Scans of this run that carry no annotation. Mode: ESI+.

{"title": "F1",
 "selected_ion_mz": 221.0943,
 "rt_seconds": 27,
 "masses": [129.1077, 132.0991, 138.0583, 149.0840, 157.0758, 158.0591, 159.0649, 164.1473, 175.0886, 176.0916, 186.0537, 203.0818, 204.0861, 212.0715],
 "heights": [0.14, 0.18, 0.13, 0.12, 0.12, 0.82, 0.12, 0.14, 1.00, 0.39, 0.13, 0.38, 0.14, 0.13]}

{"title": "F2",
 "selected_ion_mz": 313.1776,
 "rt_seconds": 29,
 "masses": [119.0516, 123.0423, 132.1015, 136.0787, 147.0484, 165.0566, 182.0827, 183.0881, 247.2435, 248.0974, 265.2526, 276.0918, 294.1005, 311.2987],
 "heights": [0.12, 0.12, 0.61, 0.34, 0.13, 0.32, 1.00, 0.17, 0.11, 0.15, 0.12, 0.41, 0.73, 0.14]}

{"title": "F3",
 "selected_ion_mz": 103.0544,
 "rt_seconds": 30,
 "masses": [102.0458, 103.0538, 103.2576],
 "heights": [0.17, 1.00, 0.04]}

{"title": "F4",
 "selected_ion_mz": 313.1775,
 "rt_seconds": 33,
 "masses": [86.0959, 119.0516, 123.0449, 132.1041, 136.0768, 147.0495, 150.0596, 165.0559, 182.0837, 183.0878, 248.1013, 276.0926, 294.1052, 311.2990],
 "heights": [0.05, 0.06, 0.06, 0.34, 0.30, 0.08, 0.06, 0.28, 1.00, 0.14, 0.05, 0.08, 0.15, 0.06]}

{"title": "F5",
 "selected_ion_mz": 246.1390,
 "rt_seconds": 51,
 "masses": [84.0420, 130.0417, 131.0471, 149.0131, 167.0901, 175.1210, 200.1267, 201.1197, 212.0982, 218.1434, 225.1234, 228.1284, 230.1066, 231.1037],
 "heights": [0.68, 0.65, 0.65, 0.79, 0.72, 0.99, 0.99, 0.62, 0.72, 0.62, 0.72, 1.00, 0.65, 0.70]}

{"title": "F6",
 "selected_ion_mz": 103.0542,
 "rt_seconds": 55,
 "masses": [77.0377, 103.0540],
 "heights": [0.21, 1.00]}

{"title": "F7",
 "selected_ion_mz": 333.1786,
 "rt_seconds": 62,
 "masses": [120.0815, 149.0592, 166.0509, 166.0872, 167.0907, 169.0966, 171.0681, 190.0919, 194.9845, 219.1318, 318.1089, 331.0896, 331.2580, 333.1768],
 "heights": [0.85, 0.04, 0.03, 1.00, 0.25, 0.03, 0.03, 0.03, 0.03, 0.03, 0.04, 0.04, 0.04, 0.04]}

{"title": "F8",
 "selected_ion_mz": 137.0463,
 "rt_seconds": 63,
 "masses": [119.0888, 130.0878, 137.0473],
 "heights": [0.03, 0.05, 1.00]}

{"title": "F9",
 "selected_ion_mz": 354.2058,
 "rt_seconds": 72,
 "masses": [85.0650, 110.0731, 120.0788, 132.1065, 143.1195, 152.0607, 166.0876, 167.0922, 188.0708, 189.1239, 190.1078, 291.1232, 334.0942, 352.6866],
 "heights": [0.14, 0.14, 0.45, 0.21, 0.54, 0.13, 1.00, 0.16, 0.95, 0.72, 0.42, 0.13, 0.18, 0.16]}

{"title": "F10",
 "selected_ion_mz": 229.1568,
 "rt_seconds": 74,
 "masses": [84.9575, 86.0953, 110.0691, 117.0714, 132.0980, 142.0627, 157.1386, 159.0101, 170.0752, 195.0871, 212.0953, 213.1889, 219.1238, 229.1588],
 "heights": [0.05, 0.10, 0.05, 0.05, 0.05, 0.06, 0.06, 0.06, 0.06, 0.05, 0.05, 0.05, 0.05, 1.00]}

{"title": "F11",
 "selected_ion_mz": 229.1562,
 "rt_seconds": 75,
 "masses": [84.0822, 85.0280, 85.0440, 95.0493, 102.0574, 132.1031, 147.1194, 155.0571, 173.0874, 184.0806, 185.1249, 193.0883, 204.0036, 229.1572],
 "heights": [0.08, 0.03, 0.04, 0.05, 0.05, 0.03, 0.07, 0.03, 0.04, 0.03, 0.04, 0.05, 0.07, 1.00]}

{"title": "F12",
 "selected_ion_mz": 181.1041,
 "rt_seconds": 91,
 "masses": [98.9733, 112.0835, 129.1055, 130.0670, 132.0822, 141.9582, 143.0735, 144.0805, 152.0850, 159.9707, 170.0564, 173.0924, 175.1209, 177.9762],
 "heights": [0.20, 0.27, 0.28, 0.37, 1.00, 0.47, 0.39, 0.92, 0.23, 0.33, 0.32, 0.71, 0.30, 0.20]}

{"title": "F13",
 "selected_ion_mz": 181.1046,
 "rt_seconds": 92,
 "masses": [97.9717, 112.0849, 130.0671, 132.0817, 135.0618, 141.9631, 142.0637, 144.0811, 159.0933, 170.0647, 171.0650, 173.0943, 175.1211, 181.1045],
 "heights": [0.17, 0.21, 0.62, 1.00, 0.17, 0.28, 0.20, 0.54, 0.32, 0.84, 0.20, 0.93, 0.86, 0.35]}

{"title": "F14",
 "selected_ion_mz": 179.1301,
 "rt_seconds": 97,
 "masses": [86.0962, 117.0581, 119.0479, 129.1012, 130.0620, 130.0860, 132.0802, 143.0741, 144.0837, 147.1139, 170.0573, 173.0910, 175.1215, 179.1291],
 "heights": [1.00, 0.07, 0.10, 0.17, 0.09, 0.17, 0.16, 0.15, 0.13, 0.24, 0.11, 0.11, 0.12, 0.84]}

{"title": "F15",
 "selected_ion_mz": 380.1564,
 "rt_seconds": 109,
 "masses": [121.0286, 138.0561, 150.0554, 151.0390, 167.0353, 178.0519, 179.0351, 182.0468, 196.0628, 316.1031, 317.1045, 334.1177, 378.1617, 378.1892],
 "heights": [0.16, 0.07, 0.10, 0.10, 0.20, 0.08, 0.27, 0.09, 0.11, 1.00, 0.09, 0.07, 0.06, 0.09]}

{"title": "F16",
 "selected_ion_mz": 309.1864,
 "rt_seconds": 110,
 "masses": [86.0958, 87.0988, 110.0711, 120.0805, 129.1012, 136.0771, 156.0803, 173.1278, 175.1187, 187.1456, 215.1395, 294.1370, 307.6792, 309.1842],
 "heights": [1.00, 0.15, 0.16, 0.09, 0.20, 0.13, 0.15, 0.27, 0.21, 0.20, 0.33, 0.22, 0.14, 0.27]}

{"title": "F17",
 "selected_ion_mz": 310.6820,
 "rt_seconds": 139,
 "masses": [86.0966, 120.0814, 121.0853, 136.0750, 143.1194, 158.0970, 175.1182, 177.1050, 201.1248, 205.0981, 215.1158, 232.1414, 276.1396, 310.6825],
 "heights": [0.22, 1.00, 0.12, 0.06, 0.05, 0.05, 0.08, 0.09, 0.07, 0.20, 0.09, 0.09, 0.05, 0.31]}

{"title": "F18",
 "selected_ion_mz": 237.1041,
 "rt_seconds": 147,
 "masses": [86.0963, 110.0718, 115.0561, 120.0800, 132.0822, 133.0824, 156.0781, 159.0924, 170.0616, 171.0645, 175.1240, 221.1326, 229.0914, 237.1067],
 "heights": [0.38, 0.35, 0.13, 0.13, 0.42, 0.14, 0.56, 0.21, 1.00, 0.16, 0.38, 0.38, 0.35, 0.23]}

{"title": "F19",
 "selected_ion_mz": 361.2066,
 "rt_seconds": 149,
 "masses": [86.0965, 120.0815, 158.0960, 176.1096, 215.1183, 215.1395, 221.1304, 222.1340, 229.1212, 232.1423, 243.1356, 249.1257, 310.6826, 361.2076],
 "heights": [0.21, 0.31, 0.08, 0.11, 0.09, 0.07, 1.00, 0.15, 0.22, 0.08, 0.25, 0.36, 0.11, 0.43]}

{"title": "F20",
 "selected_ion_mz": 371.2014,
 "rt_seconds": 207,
 "masses": [86.0950, 116.0710, 125.0715, 130.0639, 133.0840, 157.1346, 159.0916, 185.1296, 187.1089, 256.1485, 274.1377, 284.1383, 361.1775, 369.2463],
 "heights": [0.37, 0.27, 0.27, 0.16, 0.18, 1.00, 0.32, 0.52, 0.68, 0.42, 0.18, 0.38, 0.21, 0.18]}

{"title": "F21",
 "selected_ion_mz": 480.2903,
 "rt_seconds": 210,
 "masses": [86.0957, 155.0823, 185.1669, 199.1830, 200.1393, 213.1611, 217.1209, 227.1777, 228.1346, 284.1245, 364.2223, 477.3112, 477.8058, 480.2909],
 "heights": [1.00, 0.26, 0.60, 0.65, 0.19, 0.65, 0.30, 0.52, 0.20, 0.29, 0.26, 0.33, 0.28, 0.76]}

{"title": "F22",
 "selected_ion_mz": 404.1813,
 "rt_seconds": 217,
 "masses": [86.0947, 110.0719, 116.0727, 120.0818, 141.1035, 159.0952, 169.0991, 187.1459, 215.1380, 251.1549, 349.7062, 349.9547, 386.1759, 404.1802],
 "heights": [0.20, 0.16, 0.19, 0.16, 0.18, 0.14, 0.12, 0.46, 0.19, 0.22, 0.11, 0.12, 0.15, 1.00]}

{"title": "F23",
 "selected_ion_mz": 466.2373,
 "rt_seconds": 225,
 "masses": [86.0937, 116.0704, 120.0832, 136.0794, 211.1243, 225.1418, 229.1601, 270.1350, 285.1617, 286.1656, 343.1685, 344.1753, 345.1787, 466.2352],
 "heights": [0.08, 0.07, 0.19, 0.10, 0.08, 0.08, 0.12, 0.10, 0.26, 0.06, 0.13, 1.00, 0.18, 0.77]}

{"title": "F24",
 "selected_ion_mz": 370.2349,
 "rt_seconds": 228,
 "masses": [86.0941, 116.0720, 128.0745, 137.0599, 144.0818, 161.1082, 213.1608, 215.1413, 274.1939, 335.2423, 353.2508, 354.2630, 368.2240, 370.2385],
 "heights": [0.21, 0.19, 0.14, 0.14, 0.71, 0.28, 0.26, 1.00, 0.42, 0.14, 0.47, 0.15, 0.20, 0.17]}

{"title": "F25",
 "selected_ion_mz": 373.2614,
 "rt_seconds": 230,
 "masses": [86.0948, 116.0688, 129.1013, 143.0823, 144.0830, 161.1102, 187.1446, 195.1018, 213.1573, 274.1925, 353.2455, 357.2384, 371.2619, 373.2630],
 "heights": [0.13, 0.14, 0.11, 0.14, 0.75, 0.13, 0.12, 0.19, 0.11, 0.15, 0.21, 0.12, 0.50, 1.00]}

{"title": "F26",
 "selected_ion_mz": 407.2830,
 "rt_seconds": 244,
 "masses": [120.0812, 131.0853, 199.1467, 209.1536, 335.2347, 351.2322, 353.2480, 354.2632, 371.2610, 372.2615, 388.2896, 389.2660, 390.2752, 407.2813],
 "heights": [0.26, 0.20, 0.30, 0.16, 0.30, 0.28, 0.55, 0.25, 0.45, 0.33, 0.31, 1.00, 0.27, 0.71]}

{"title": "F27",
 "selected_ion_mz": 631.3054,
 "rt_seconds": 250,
 "masses": [116.0753, 120.0828, 151.9854, 159.0938, 185.1312, 209.1294, 213.1241, 241.0318, 317.2287, 335.2380, 593.2690, 595.2782, 629.2963, 631.3093],
 "heights": [0.09, 0.09, 0.19, 0.13, 0.08, 0.13, 0.10, 0.19, 0.09, 0.08, 0.18, 0.14, 1.00, 0.81]}

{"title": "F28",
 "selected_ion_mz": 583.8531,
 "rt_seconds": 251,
 "masses": [86.0965, 120.0821, 159.0953, 164.0739, 199.1463, 211.1260, 233.1664, 312.2267, 343.1669, 344.1716, 464.2202, 465.2271, 581.3124, 583.8541],
 "heights": [0.07, 0.05, 0.05, 0.04, 0.07, 0.05, 0.05, 0.04, 1.00, 0.11, 0.05, 0.04, 0.08, 0.15]}

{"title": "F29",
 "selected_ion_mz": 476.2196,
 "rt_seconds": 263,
 "masses": [116.0705, 130.0516, 162.0191, 201.1058, 213.1248, 214.1297, 249.1628, 267.1797, 342.1794, 412.1951, 456.2374, 458.2040, 473.2545, 474.2647],
 "heights": [0.11, 0.08, 0.14, 0.12, 1.00, 0.08, 0.15, 0.12, 0.07, 0.10, 0.07, 0.15, 0.07, 0.08]}

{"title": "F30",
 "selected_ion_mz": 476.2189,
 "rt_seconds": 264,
 "masses": [162.0235, 164.0384, 189.0941, 201.1077, 213.1260, 229.1026, 245.1917, 267.1772, 313.1807, 342.1812, 412.1927, 456.2448, 458.2007, 474.2543],
 "heights": [0.10, 0.33, 0.10, 0.09, 1.00, 0.12, 0.12, 0.27, 0.12, 0.09, 0.09, 0.13, 0.12, 0.13]}

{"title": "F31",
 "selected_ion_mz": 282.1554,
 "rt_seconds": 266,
 "masses": [85.0278, 86.0963, 93.0705, 123.1175, 143.0924, 144.1069, 170.1242, 216.1614, 223.1157, 241.1274, 243.1682, 257.1424, 263.2405, 279.2362],
 "heights": [0.60, 0.60, 0.58, 0.79, 0.95, 0.63, 0.88, 0.60, 1.00, 0.61, 0.58, 0.67, 0.58, 0.93]}

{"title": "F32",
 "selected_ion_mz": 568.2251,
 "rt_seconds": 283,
 "masses": [355.2643, 373.2731, 393.2120, 411.2236, 412.2251, 429.2315, 430.2393, 447.2467, 465.2534, 509.1885, 527.2006, 528.2004, 545.2115, 546.2153],
 "heights": [0.40, 0.32, 0.23, 0.40, 0.14, 0.41, 0.13, 0.37, 0.12, 0.12, 0.59, 0.17, 1.00, 0.19]}

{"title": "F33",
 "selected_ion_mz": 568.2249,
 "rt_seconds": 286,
 "masses": [355.2617, 373.2797, 393.2111, 411.2220, 412.2303, 429.2328, 430.2390, 447.2429, 465.2554, 527.1967, 528.1989, 545.2102, 546.2078, 547.2132],
 "heights": [0.17, 0.12, 0.22, 0.40, 0.10, 0.26, 0.13, 0.20, 0.12, 0.66, 0.11, 1.00, 0.26, 0.07]}

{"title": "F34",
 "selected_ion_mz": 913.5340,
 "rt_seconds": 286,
 "masses": [335.2403, 353.2479, 354.2568, 355.2653, 371.2591, 372.2664, 373.2754, 389.2690, 390.2702, 405.2657, 407.2799, 425.2909, 815.5654, 816.5712],
 "heights": [0.11, 0.50, 0.17, 0.35, 1.00, 0.20, 0.28, 0.34, 0.09, 0.12, 0.26, 0.29, 0.25, 0.12]}

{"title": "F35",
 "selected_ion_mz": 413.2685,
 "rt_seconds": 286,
 "masses": [86.0961, 116.0705, 162.0207, 172.1349, 173.1351, 183.1210, 233.1570, 253.1924, 295.2160, 319.7046, 332.7130, 359.2227, 385.7154, 413.2673],
 "heights": [0.07, 0.08, 0.06, 0.07, 0.09, 0.09, 0.08, 0.08, 0.10, 0.07, 0.08, 0.08, 0.06, 1.00]}

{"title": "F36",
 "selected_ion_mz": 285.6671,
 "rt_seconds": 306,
 "masses": [95.0882, 190.0959, 206.1169, 215.1223, 224.1290, 233.1315, 242.1364, 251.1428, 254.1456, 260.1495, 263.1555, 269.1554, 272.1594, 273.1563],
 "heights": [0.13, 0.13, 0.38, 0.41, 0.95, 0.75, 0.48, 0.52, 0.20, 1.00, 0.21, 0.16, 0.53, 0.15]}

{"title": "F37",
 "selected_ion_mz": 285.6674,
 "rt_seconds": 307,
 "masses": [81.0688, 181.0893, 203.1081, 206.1172, 215.1180, 221.0686, 224.1276, 233.1320, 242.1424, 245.1447, 251.1442, 260.1495, 263.1512, 272.1525],
 "heights": [0.19, 0.16, 0.22, 0.19, 0.27, 0.15, 1.00, 0.69, 0.38, 0.16, 0.89, 0.79, 0.36, 0.50]}

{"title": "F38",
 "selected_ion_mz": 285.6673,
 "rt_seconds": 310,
 "masses": [131.0876, 187.1101, 191.1084, 206.1210, 215.1225, 224.1272, 233.1320, 242.1366, 245.1385, 251.1418, 260.1481, 263.1506, 272.1558, 283.1627],
 "heights": [0.13, 0.19, 0.17, 0.24, 0.30, 1.00, 0.29, 0.64, 0.19, 0.41, 0.91, 0.18, 0.77, 0.22]}

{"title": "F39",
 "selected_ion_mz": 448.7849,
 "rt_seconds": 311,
 "masses": [159.1151, 355.2646, 373.2754, 374.2875, 401.7612, 410.2590, 428.2744, 429.2306, 431.3201, 437.2795, 446.3074, 446.3465, 447.2416, 447.2805],
 "heights": [0.35, 1.00, 0.83, 0.27, 0.28, 0.42, 0.34, 0.46, 0.29, 0.43, 0.50, 0.61, 0.94, 0.53]}

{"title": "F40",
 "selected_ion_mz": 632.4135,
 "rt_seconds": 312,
 "masses": [159.1157, 195.1380, 355.2622, 356.2660, 373.2755, 411.2159, 429.2334, 447.2450, 448.2486, 465.2566, 466.2604, 614.9055, 630.3922, 632.4066],
 "heights": [0.20, 0.15, 1.00, 0.22, 0.79, 0.36, 0.33, 0.88, 0.18, 0.74, 0.20, 0.14, 0.20, 0.90]}

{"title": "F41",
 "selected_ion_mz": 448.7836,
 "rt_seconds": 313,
 "masses": [145.0995, 193.1252, 271.2103, 353.2503, 355.2661, 356.2655, 373.2744, 409.2518, 410.2589, 427.2635, 428.2639, 437.2710, 445.2297, 447.2415],
 "heights": [0.19, 0.19, 0.40, 0.25, 1.00, 0.20, 0.35, 0.22, 0.25, 0.33, 0.35, 0.47, 0.31, 0.61]}

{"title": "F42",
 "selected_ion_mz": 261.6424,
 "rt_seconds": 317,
 "masses": [131.9740, 160.1183, 169.1038, 180.0704, 191.1008, 214.1125, 223.1195, 224.1260, 232.1281, 232.2808, 233.1259, 241.1315, 250.1360, 260.1345],
 "heights": [0.11, 0.13, 0.13, 0.11, 0.18, 0.27, 0.96, 0.20, 0.62, 0.11, 0.12, 1.00, 0.43, 0.15]}

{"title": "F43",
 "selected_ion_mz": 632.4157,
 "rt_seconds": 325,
 "masses": [133.1067, 161.1321, 337.2563, 355.2650, 373.2732, 393.2103, 411.2192, 419.2693, 429.2332, 447.2438, 448.2405, 465.2544, 614.4110, 632.4145],
 "heights": [0.03, 0.03, 0.03, 0.08, 0.04, 0.03, 0.07, 0.03, 0.15, 0.43, 0.07, 0.08, 0.03, 1.00]}

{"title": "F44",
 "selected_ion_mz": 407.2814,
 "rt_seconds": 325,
 "masses": [145.0958, 147.1152, 157.1063, 171.1163, 185.1325, 325.2530, 335.2429, 353.2498, 355.2662, 369.2461, 371.2610, 373.2728, 389.2715, 405.2614],
 "heights": [0.18, 0.18, 0.24, 0.18, 0.18, 0.18, 0.25, 1.00, 0.23, 0.23, 0.60, 0.19, 0.60, 0.43]}

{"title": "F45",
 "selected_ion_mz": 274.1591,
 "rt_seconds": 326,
 "masses": [107.0700, 161.1365, 205.0865, 206.7943, 215.1179, 223.1087, 224.1220, 225.1263, 233.1316, 234.1412, 242.1405, 251.1469, 263.1469, 272.1555],
 "heights": [0.23, 0.28, 0.40, 0.25, 1.00, 0.27, 0.54, 0.32, 0.89, 0.24, 0.36, 0.28, 0.54, 0.86]}

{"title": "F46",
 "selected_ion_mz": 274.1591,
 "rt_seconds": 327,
 "masses": [151.1672, 176.0773, 211.1203, 215.1208, 224.1308, 233.1307, 247.1408, 252.1180, 255.1591, 259.1726, 263.1530, 272.1159, 272.1610, 274.1578],
 "heights": [0.23, 0.25, 0.32, 0.36, 0.61, 1.00, 0.26, 0.29, 0.25, 0.59, 0.52, 0.29, 0.60, 0.26]}

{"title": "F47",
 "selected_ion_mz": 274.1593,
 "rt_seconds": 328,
 "masses": [131.9745, 181.1606, 206.1200, 215.1172, 224.1281, 227.1313, 233.1287, 242.1379, 255.1518, 259.1432, 259.1734, 263.1474, 272.1642, 274.1599],
 "heights": [0.19, 0.19, 0.26, 0.32, 0.50, 0.17, 0.50, 0.35, 0.16, 0.22, 1.00, 0.35, 0.25, 0.29]}

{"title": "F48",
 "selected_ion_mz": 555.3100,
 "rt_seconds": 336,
 "masses": [85.0292, 119.0854, 130.0497, 144.1030, 164.0402, 189.1663, 203.1793, 333.2094, 413.2433, 426.2663, 511.2026, 520.3467, 553.2964, 555.3114],
 "heights": [0.02, 0.03, 0.03, 0.03, 0.02, 0.05, 0.02, 0.03, 0.02, 0.02, 0.05, 0.03, 0.02, 1.00]}

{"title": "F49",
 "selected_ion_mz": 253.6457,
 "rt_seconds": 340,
 "masses": [117.0614, 170.0739, 171.1138, 183.0842, 188.0974, 191.0021, 206.1149, 207.1165, 208.1087, 224.1277, 233.1325, 235.0907, 242.1378, 251.1426],
 "heights": [0.16, 0.16, 0.21, 0.17, 0.16, 0.21, 0.19, 0.17, 0.35, 1.00, 0.88, 0.21, 0.54, 0.22]}

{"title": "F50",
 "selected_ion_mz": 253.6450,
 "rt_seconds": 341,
 "masses": [167.0775, 169.0697, 180.0085, 183.1168, 190.0962, 206.1118, 215.1236, 219.1709, 224.1255, 233.1314, 234.1348, 242.1382, 251.1458, 252.1375],
 "heights": [0.42, 0.27, 0.20, 0.22, 0.20, 0.29, 0.42, 0.24, 1.00, 0.31, 0.21, 0.79, 0.22, 0.35]}

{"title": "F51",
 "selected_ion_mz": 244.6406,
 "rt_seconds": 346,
 "masses": [93.0685, 107.0881, 117.0743, 123.1216, 156.0958, 172.1096, 183.0862, 203.1012, 224.1264, 233.1322, 234.1412, 235.1245, 239.1805, 242.1369],
 "heights": [0.14, 0.08, 0.10, 0.08, 0.07, 0.08, 0.15, 0.08, 0.93, 1.00, 0.09, 0.13, 0.09, 0.87]}

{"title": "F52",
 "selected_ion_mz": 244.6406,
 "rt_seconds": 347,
 "masses": [81.0699, 119.0878, 163.0737, 164.0815, 170.0775, 203.1025, 206.1148, 207.1198, 215.1201, 224.1276, 225.1310, 233.1319, 242.1363, 243.1393],
 "heights": [0.05, 0.03, 0.05, 0.03, 0.04, 0.05, 0.06, 0.03, 0.05, 0.37, 0.04, 0.54, 1.00, 0.08]}

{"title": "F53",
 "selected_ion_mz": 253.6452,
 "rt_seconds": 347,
 "masses": [145.0993, 156.0609, 183.0790, 197.1051, 216.1224, 224.1231, 229.1053, 233.1307, 234.1281, 242.1383, 242.7988, 243.1354, 244.1286, 251.1153],
 "heights": [0.10, 0.17, 0.09, 0.09, 0.10, 0.30, 0.09, 0.22, 0.10, 1.00, 0.12, 0.12, 0.10, 0.11]}

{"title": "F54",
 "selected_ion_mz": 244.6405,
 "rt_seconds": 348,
 "masses": [81.0684, 131.0864, 145.1051, 170.0786, 177.0885, 186.1428, 196.0905, 203.8547, 215.1230, 221.0694, 224.1289, 233.1317, 234.1352, 242.1376],
 "heights": [0.04, 0.05, 0.04, 0.04, 0.04, 0.04, 0.04, 0.03, 0.09, 0.03, 0.27, 0.48, 0.03, 1.00]}

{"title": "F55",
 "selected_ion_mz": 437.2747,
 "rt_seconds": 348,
 "masses": [133.1031, 159.1201, 213.1636, 319.1693, 337.2440, 355.2606, 356.2662, 373.2769, 374.2802, 400.7442, 402.2336, 409.1841, 427.1940, 435.2869],
 "heights": [0.15, 0.14, 0.16, 0.13, 0.14, 1.00, 0.14, 0.14, 0.18, 0.18, 0.14, 0.27, 0.40, 0.34]}

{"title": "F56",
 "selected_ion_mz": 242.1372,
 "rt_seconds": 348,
 "masses": [77.9972, 107.0853, 157.0711, 170.0770, 171.1204, 181.0899, 186.1383, 200.0932, 215.1192, 215.8549, 224.1269, 224.2775, 233.1328, 242.1375],
 "heights": [0.07, 0.12, 0.06, 0.07, 0.07, 0.06, 0.07, 0.05, 0.16, 0.05, 0.76, 0.06, 0.54, 1.00]}

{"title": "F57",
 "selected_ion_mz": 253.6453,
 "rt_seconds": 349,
 "masses": [169.0741, 171.1240, 177.0878, 204.0894, 207.1505, 224.0672, 224.1214, 233.1309, 234.8070, 239.9402, 241.1227, 242.1360, 245.1468, 251.1424],
 "heights": [0.18, 0.16, 0.12, 0.12, 0.13, 0.15, 0.20, 0.31, 0.12, 0.11, 0.13, 1.00, 0.15, 0.19]}

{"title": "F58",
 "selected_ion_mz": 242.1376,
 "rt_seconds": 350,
 "masses": [149.0548, 177.0866, 183.0863, 185.0495, 187.1080, 197.0556, 197.1072, 197.9427, 206.1160, 215.1276, 216.1294, 224.1259, 233.1311, 242.1369],
 "heights": [0.06, 0.08, 0.13, 0.09, 0.07, 0.06, 0.14, 0.06, 0.09, 0.08, 0.07, 0.73, 1.00, 0.85]}

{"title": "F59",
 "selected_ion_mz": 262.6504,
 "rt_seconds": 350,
 "masses": [115.0555, 198.1404, 199.1500, 206.1161, 215.1248, 215.1848, 223.9760, 224.1256, 233.1314, 234.1089, 242.1362, 251.1428, 255.0936, 261.1276],
 "heights": [0.03, 0.05, 0.04, 0.15, 0.09, 0.04, 0.03, 0.56, 0.31, 0.05, 1.00, 0.10, 0.04, 0.08]}

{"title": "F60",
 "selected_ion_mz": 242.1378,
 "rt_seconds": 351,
 "masses": [109.1075, 139.0098, 154.0686, 158.0822, 164.0800, 168.0197, 169.0701, 197.0970, 215.1255, 224.1282, 232.1171, 233.1312, 234.1350, 242.1373],
 "heights": [0.06, 0.06, 0.07, 0.05, 0.05, 0.05, 0.09, 0.08, 0.05, 0.40, 0.05, 0.84, 0.07, 1.00]}

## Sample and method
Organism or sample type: Mus musculus
Instrument: maXis
Preparation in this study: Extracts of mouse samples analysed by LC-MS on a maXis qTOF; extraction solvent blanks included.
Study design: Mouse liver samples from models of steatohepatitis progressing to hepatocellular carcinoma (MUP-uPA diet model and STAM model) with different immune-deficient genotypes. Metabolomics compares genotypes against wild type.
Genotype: Rag1 knockout
Model: MUP-uPA
Data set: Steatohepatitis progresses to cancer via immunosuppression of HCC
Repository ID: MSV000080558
